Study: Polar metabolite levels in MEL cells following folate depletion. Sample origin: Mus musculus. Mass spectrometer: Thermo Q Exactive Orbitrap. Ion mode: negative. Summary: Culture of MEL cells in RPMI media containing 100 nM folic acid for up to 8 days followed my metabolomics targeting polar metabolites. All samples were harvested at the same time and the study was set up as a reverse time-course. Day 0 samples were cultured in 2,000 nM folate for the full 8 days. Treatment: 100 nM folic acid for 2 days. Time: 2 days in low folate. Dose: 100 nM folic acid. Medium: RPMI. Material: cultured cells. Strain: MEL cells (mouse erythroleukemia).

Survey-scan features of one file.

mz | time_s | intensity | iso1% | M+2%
746.753 | 1127 | 6.7e4 | - | -
137.036 | 1127 | 6.3e4 | - | -
122.025 | 1127 | 6.1e4 | - | -
143.035 | 1127 | 4.7e4 | - | -
693.768 | 1127 | 4.5e4 | - | -
129.092 | 1127 | 4.4e4 | - | -
125.036 | 1127 | 4.3e4 | - | -
234.945 | 1127 | 4.2e4 | - | -
93.035 | 1127 | 4.0e4 | - | -
153.031 | 1127 | 3.4e4 | - | -
235.171 | 1127 | 2.6e4 | - | -
111.009 | 1128 | 3.3e5 | - | -
121.030 | 1128 | 1.4e5 | - | -
136.041 | 1128 | 1.4e5 | - | -
101.981 | 1128 | 1.1e5 | - | -
160.965 | 1128 | 9.4e4 | - | -
178.976 | 1128 | 7.3e4 | - | -
894.706 | 1128 | 6.4e4 | - | -
151.052 | 1128 | 3.3e4 | - | -
142.964 | 1128 | 3.3e4 | - | -
182.932 | 1130 | 3.9e4 | - | -
180.959 | 1131 | 1.8e5 | - | -
140.966 | 1131 | 1.8e5 | - | -
350.872 | 1133 | 1.1e5 | - | -
158.945 | 1133 | 5.4e4 | - | -
288.888 | 1133 | 5.3e4 | - | -
139.052 | 1133 | 4.4e4 | - | -
200.958 | 1134 | 5.0e5 | - | -
246.930 | 1134 | 1.5e5 | - | -
262.908 | 1134 | 1.5e5 | - | -
114.056 | 1134 | 1.1e5 | - | -
286.923 | 1134 | 7.4e4 | - | -
346.889 | 1134 | 5.5e4 | - | -
266.930 | 1136 | 4.5e5 | - | -
291.896 | 1136 | 2.2e5 | - | -
332.902 | 1136 | 1.9e5 | - | -
966.353 | 1136 | 8.4e4 | - | -
122.963 | 1137 | 3.7e5 | - | -
505.836 | 1137 | 2.8e5 | - | -
188.869 | 1137 | 1.2e5 | - | -
909.372 | 1137 | 9.0e4 | - | -
503.826 | 1137 | 5.5e4 | - | -
101.025 | 1138 | 4.0e5 | - | -
372.895 | 1138 | 2.9e5 | - | -
438.867 | 1138 | 2.1e5 | - | -
352.895 | 1138 | 1.4e5 | - | -
122.931 | 1138 | 1.0e5 | - | -
100.958 | 1138 | 9.8e4 | - | -
478.859 | 1140 | 2.0e5 | - | -
180.927 | 1140 | 1.9e5 | - | -
399.872 | 1140 | 1.7e5 | - | -
328.880 | 1140 | 1.7e5 | - | -
303.910 | 1140 | 1.4e5 | - | -
416.844 | 1140 | 1.2e5 | - | -
392.856 | 1140 | 1.2e5 | - | -
101.013 | 1140 | 1.1e5 | - | -
229.045 | 1140 | 1.1e5 | - | -
138.020 | 1140 | 9.1e4 | - | -
909.039 | 1141 | 2.4e5 | - | -
825.398 | 1141 | 2.3e5 | - | -
146.980 | 1141 | 2.2e5 | - | -
384.877 | 1141 | 2.1e5 | - | -
364.875 | 1141 | 1.8e5 | - | -
373.886 | 1141 | 1.7e5 | - | -
123.004 | 1141 | 1.7e5 | - | -
397.861 | 1141 | 1.5e5 | - | -
121.041 | 1141 | 1.5e5 | - | -
412.887 | 1141 | 1.5e5 | - | -
250.921 | 1141 | 1.4e5 | - | -
664.785 | 1141 | 1.2e5 | - | -
131.968 | 1141 | 8.8e4 | - | -
122.964 | 1143 | 4.0e5 | - | -
898.212 | 1143 | 3.5e5 | 106 | -
719.100 | 1143 | 3.4e5 | 80 | -
134.973 | 1143 | 3.2e5 | - | -
732.431 | 1143 | 2.5e5 | 104 | -
315.402 | 1143 | 2.5e5 | - | -
383.890 | 1143 | 2.3e5 | - | -
325.185 | 1143 | 1.8e5 | - | -
187.956 | 1143 | 1.8e5 | - | -
311.169 | 1143 | 1.5e5 | - | -
268.933 | 1143 | 1.4e5 | - | -
726.782 | 1143 | 1.4e5 | - | -
359.893 | 1143 | 1.2e5 | - | -
296.919 | 1143 | 1.1e5 | - | -
189.024 | 1143 | 1.1e5 | - | -
971.694 | 1143 | 1.0e5 | - | -
789.744 | 1144 | 3.5e5 | - | -
164.965 | 1144 | 3.2e5 | - | -
932.700 | 1144 | 2.8e5 | - | -
866.724 | 1144 | 2.1e5 | - | -
567.832 | 1144 | 2.1e5 | - | -
601.806 | 1144 | 1.9e5 | - | -
817.403 | 1144 | 1.8e5 | - | -
311.892 | 1144 | 1.8e5 | - | -
188.854 | 1144 | 1.8e5 | - | -
697.444 | 1144 | 1.7e5 | - | -
611.803 | 1144 | 1.7e5 | - | -
189.009 | 1144 | 1.7e5 | - | -
470.840 | 1144 | 1.7e5 | - | -
782.081 | 1144 | 1.5e5 | - | -
253.927 | 1144 | 1.5e5 | - | -
100.219 | 1144 | 1.4e5 | - | -
232.925 | 1144 | 1.4e5 | - | -
644.789 | 1144 | 1.4e5 | - | -
123.012 | 1144 | 1.3e5 | - | -
229.026 | 1144 | 1.3e5 | - | -
82.973 | 1144 | 1.2e5 | - | -
93.860 | 1144 | 7.7e4 | - | -
792.247 | 1146 | 5.5e5 | - | -
661.452 | 1146 | 2.8e5 | - | -
590.817 | 1146 | 2.6e5 | - | -
931.029 | 1146 | 2.5e5 | - | -
895.708 | 1146 | 2.5e5 | - | -
878.715 | 1146 | 2.4e5 | - | -
951.195 | 1146 | 2.3e5 | 93 | -
538.821 | 1146 | 2.0e5 | - | -
707.773 | 1146 | 1.7e5 | - | -
909.712 | 1146 | 1.6e5 | - | -
73.978 | 1146 | 1.5e5 | - | -
228.818 | 1146 | 1.4e5 | - | -
244.964 | 1146 | 1.4e5 | - | -
648.454 | 1146 | 1.1e5 | - | -
754.424 | 1147 | 5.2e5 | - | -
228.943 | 1147 | 4.7e5 | - | -
522.865 | 1147 | 4.1e5 | - | -
825.065 | 1147 | 3.7e5 | - | -
944.028 | 1147 | 3.6e5 | - | -
860.389 | 1147 | 2.9e5 | - | -
454.353 | 1147 | 2.3e5 | 65 | -
420.866 | 1147 | 2.0e5 | - | -
188.956 | 1147 | 1.9e5 | - | -
813.740 | 1147 | 1.9e5 | - | -
706.785 | 1147 | 1.9e5 | - | -
600.818 | 1147 | 1.9e5 | - | -
349.391 | 1147 | 1.8e5 | - | -
122.923 | 1147 | 1.7e5 | - | -
399.886 | 1147 | 1.7e5 | - | -
462.850 | 1147 | 1.5e5 | - | -
76.200 | 1147 | 1.5e5 | - | -
103.412 | 1147 | 1.3e5 | - | -
402.885 | 1147 | 1.2e5 | - | -
81.991 | 1147 | 1.1e5 | - | -
389.879 | 1148 | 5.5e5 | - | -
408.885 | 1148 | 5.2e5 | - | -
335.399 | 1148 | 4.8e5 | - | -
100.002 | 1148 | 4.7e5 | - | -
378.887 | 1148 | 4.4e5 | - | -
648.121 | 1148 | 3.9e5 | - | -
99.007 | 1148 | 3.3e5 | - | -
683.779 | 1148 | 3.3e5 | 115 | -
754.757 | 1148 | 3.1e5 | - | -
790.078 | 1148 | 3.0e5 | - | -
527.331 | 1148 | 2.9e5 | - | -
354.894 | 1148 | 2.8e5 | - | -
620.816 | 1148 | 2.6e5 | - | -
472.850 | 1148 | 2.5e5 | - | -
697.110 | 1148 | 2.5e5 | - | -
838.399 | 1148 | 2.4e5 | 88 | -
124.002 | 1148 | 2.3e5 | - | -
202.953 | 1148 | 2.3e5 | - | -
296.920 | 1148 | 1.9e5 | - | -
626.131 | 1148 | 1.9e5 | - | -
246.899 | 1148 | 1.8e5 | - | -
286.891 | 1148 | 1.7e5 | - | -
409.868 | 1148 | 1.5e5 | - | -
103.413 | 1148 | 1.5e5 | - | -
485.840 | 1148 | 1.4e5 | - | -
82.087 | 1148 | 1.4e5 | - | -
352.864 | 1148 | 1.4e5 | - | -
85.752 | 1148 | 1.3e5 | - | -
70.312 | 1148 | 1.3e5 | - | -
85.751 | 1148 | 1.2e5 | - | -
394.853 | 1148 | 1.2e5 | - | -
523.822 | 1148 | 1.1e5 | - | -
250.940 | 1148 | 1.1e5 | - | -
138.999 | 1148 | 1.1e5 | - | -
83.726 | 1148 | 9.5e4 | - | -
101.981 | 1148 | 9.5e4 | - | -
82.975 | 1150 | 5.5e5 | - | -
614.805 | 1150 | 5.4e5 | - | -
845.231 | 1150 | 5.1e5 | 76 | -
246.943 | 1150 | 4.6e5 | - | -
966.018 | 1150 | 4.6e5 | - | -
386.882 | 1150 | 3.7e5 | - | -
306.922 | 1150 | 3.3e5 | - | -
931.196 | 1150 | 3.2e5 | - | -
449.862 | 1150 | 3.1e5 | - | -
165.974 | 1150 | 3.0e5 | - | -
91.640 | 1150 | 2.9e5 | - | -
984.181 | 1150 | 2.7e5 | 89 | -
91.638 | 1150 | 2.6e5 | - | -
548.830 | 1150 | 2.6e5 | - | -
356.886 | 1150 | 2.3e5 | - | -
79.865 | 1150 | 2.2e5 | - | -
183.984 | 1150 | 2.2e5 | - | -
293.920 | 1150 | 2.1e5 | - | -
439.864 | 1150 | 1.9e5 | - | -
558.819 | 1150 | 1.9e5 | - | -
860.721 | 1150 | 1.8e5 | - | -
